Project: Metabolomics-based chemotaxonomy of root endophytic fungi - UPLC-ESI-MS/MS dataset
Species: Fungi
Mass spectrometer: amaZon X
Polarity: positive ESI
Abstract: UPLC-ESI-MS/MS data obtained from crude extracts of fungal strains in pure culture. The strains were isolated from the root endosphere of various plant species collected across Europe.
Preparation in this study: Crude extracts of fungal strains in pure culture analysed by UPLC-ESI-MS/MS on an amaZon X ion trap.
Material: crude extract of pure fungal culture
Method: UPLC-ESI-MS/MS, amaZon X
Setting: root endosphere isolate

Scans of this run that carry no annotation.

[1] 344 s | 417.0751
233.101=10, 241.071=15, 243.123=22, 245.073=10, 253.110=10, 255.101=11, 259.090=16, 261.138=19, 265.138=15, 267.162=12, 271.074=14, 275.187=31, 279.195=12, 293.111=17, 303.192=44, 304.111=11, 307.192=22, 309.149=12, 311.194=16, 317.163=14, 319.130=21, 321.152=69, 335.142=38, 337.090=12, 339.114=22, 345.119=16, 351.129=14, 353.191=16, 363.154=40, 379.162=14, 381.144=52, 382.191=17, 397.120=47, 398.180=16, 399.158=100, 400.171=20

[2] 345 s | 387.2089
173.059=4, 192.897=2, 195.058=5, 213.068=3, 217.107=2, 243.175=2, 253.064=2, 259.173=2, 267.079=5, 268.105=3, 269.042=4, 271.162=3, 273.014=2, 285.135=3, 287.088=11, 291.111=3, 292.092=2, 297.104=2, 299.105=4, 300.922=3, 309.091=9, 310.031=3, 310.211=3, 323.077=4, 327.148=17, 328.159=4, 329.032=11, 333.059=2, 345.109=4, 350.228=2, 351.171=10, 354.920=2, 367.253=8, 368.146=8, 369.102=100, 370.120=13

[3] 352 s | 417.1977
137.057=7, 171.106=4, 241.083=5, 243.129=4, 251.138=9, 257.151=4, 259.052=5, 269.079=5, 273.082=6, 285.069=4, 291.080=15, 292.096=5, 299.220=5, 301.114=7, 303.128=6, 319.064=7, 321.188=4, 329.134=77, 330.108=13, 331.161=7, 333.173=5, 338.169=5, 339.088=5, 345.091=6, 357.086=5, 361.177=5, 370.075=4, 371.095=9, 373.029=4, 379.171=14, 381.152=13, 397.147=100, 398.139=48, 399.139=33, 400.184=6, 401.099=4

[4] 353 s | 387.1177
123.099=6, 151.038=10, 163.134=7, 195.038=47, 217.087=7, 227.077=12, 229.115=9, 237.032=5, 245.079=8, 251.096=11, 263.055=7, 269.095=8, 279.140=8, 287.084=6, 293.085=6, 297.087=12, 307.161=12, 311.136=6, 321.141=12, 325.120=29, 326.195=13, 327.118=10, 329.008=8, 339.119=11, 341.148=12, 343.049=9, 345.078=13, 349.101=27, 350.143=8, 351.095=20, 354.256=13, 355.006=9, 367.131=100, 368.187=23, 369.114=77, 370.075=11

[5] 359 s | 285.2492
115.959=6, 117.115=6, 159.051=4, 162.084=9, 162.974=7, 169.053=3, 181.084=4, 183.076=9, 184.928=10, 185.121=9, 199.146=10, 210.116=8, 211.147=5, 214.147=15, 222.989=13, 224.177=4, 225.030=31, 226.990=2, 228.107=5, 237.053=7, 240.147=8, 241.062=16, 242.090=11, 242.993=11, 244.073=8, 247.077=8, 248.194=11, 255.104=17, 257.156=7, 259.241=3, 265.131=30, 266.098=4, 267.105=100, 267.741=14, 267.970=8, 268.897=3

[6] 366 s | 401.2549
187.074=5, 189.104=6, 199.096=6, 201.134=9, 211.086=5, 213.122=9, 227.131=6, 231.160=8, 237.143=5, 243.084=7, 245.156=6, 257.134=5, 269.159=6, 287.175=5, 293.159=5, 305.122=5, 307.154=7, 309.242=5, 319.177=6, 323.171=8, 325.168=8, 335.193=9, 337.195=15, 340.159=5, 343.189=12, 347.216=12, 348.243=5, 353.149=6, 355.226=13, 363.159=8, 365.230=51, 366.184=12, 381.148=45, 382.110=7, 383.205=100, 384.204=22

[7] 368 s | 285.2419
157.061=3, 161.065=4, 181.065=2, 195.092=8, 197.109=5, 199.033=4, 201.001=2, 207.088=4, 208.158=2, 209.122=22, 210.088=5, 211.124=4, 213.047=3, 213.253=3, 221.016=3, 223.110=25, 224.150=10, 225.131=19, 226.152=8, 227.115=97, 228.090=21, 237.139=56, 238.154=14, 239.122=14, 240.076=8, 241.068=32, 242.038=6, 243.162=2, 247.129=5, 248.197=6, 255.140=21, 256.088=2, 265.114=100, 266.140=25, 267.137=15, 269.021=3

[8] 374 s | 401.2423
201.129=8, 213.174=11, 217.111=10, 225.094=8, 227.122=11, 235.129=7, 241.109=7, 243.076=19, 245.183=8, 249.202=7, 255.084=6, 271.185=8, 273.130=8, 275.083=8, 291.143=9, 295.204=7, 297.142=9, 301.105=10, 307.155=8, 309.227=9, 319.165=9, 323.157=8, 325.134=6, 335.209=11, 337.171=16, 341.077=8, 347.165=16, 353.194=8, 355.178=14, 363.125=9, 365.187=47, 366.233=13, 381.153=62, 382.159=29, 383.172=100, 384.179=16

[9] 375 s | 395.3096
217.083=16, 249.022=5, 255.114=7, 260.111=7, 267.137=5, 268.189=5, 273.096=10, 275.051=9, 277.058=5, 290.127=6, 291.165=8, 293.155=5, 299.201=5, 301.219=7, 306.175=5, 307.116=6, 313.128=6, 317.096=9, 319.134=13, 331.147=22, 333.159=8, 334.164=14, 335.115=21, 337.187=17, 341.133=7, 348.121=4, 349.146=27, 350.137=9, 351.189=6, 353.102=7, 359.144=33, 367.161=19, 376.131=17, 377.137=100, 378.163=21, 379.102=5

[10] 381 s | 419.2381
190.936=1, 199.128=2, 201.111=3, 213.072=2, 214.089=2, 215.068=2, 223.179=2, 233.101=2, 241.124=2, 261.083=2, 269.173=2, 273.151=2, 283.102=2, 285.152=1, 295.239=2, 301.130=2, 307.210=1, 309.080=2, 315.141=2, 319.034=1, 321.086=1, 335.271=2, 337.131=3, 341.080=2, 353.145=2, 355.194=3, 365.189=15, 366.229=6, 373.148=2, 381.152=3, 383.214=47, 384.213=16, 399.250=5, 400.210=2, 401.232=100, 402.227=21

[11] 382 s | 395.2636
217.070=12, 231.055=6, 243.141=7, 255.137=13, 257.056=6, 261.159=6, 267.096=6, 268.182=6, 269.141=8, 271.109=7, 273.127=6, 275.141=9, 279.148=7, 281.161=9, 287.072=7, 289.161=7, 299.170=10, 307.182=8, 317.122=19, 331.065=11, 333.142=16, 335.111=32, 336.082=6, 337.091=9, 341.040=7, 347.149=10, 349.164=21, 350.152=11, 351.099=18, 359.108=19, 365.103=7, 367.138=21, 375.171=21, 376.146=15, 377.109=100, 379.158=6

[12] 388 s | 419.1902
175.108=5, 199.155=5, 201.145=7, 215.058=6, 241.064=6, 243.102=13, 245.170=11, 251.160=9, 255.123=5, 259.134=5, 289.023=7, 307.130=5, 309.112=8, 319.102=9, 321.086=8, 323.168=16, 335.116=6, 347.194=10, 355.114=6, 363.112=8, 365.245=30, 366.178=5, 371.151=8, 373.029=6, 381.202=21, 382.137=8, 383.183=77, 384.231=16, 385.162=9, 389.152=11, 391.044=13, 399.175=68, 400.183=18, 401.195=100, 402.185=28, 410.209=5
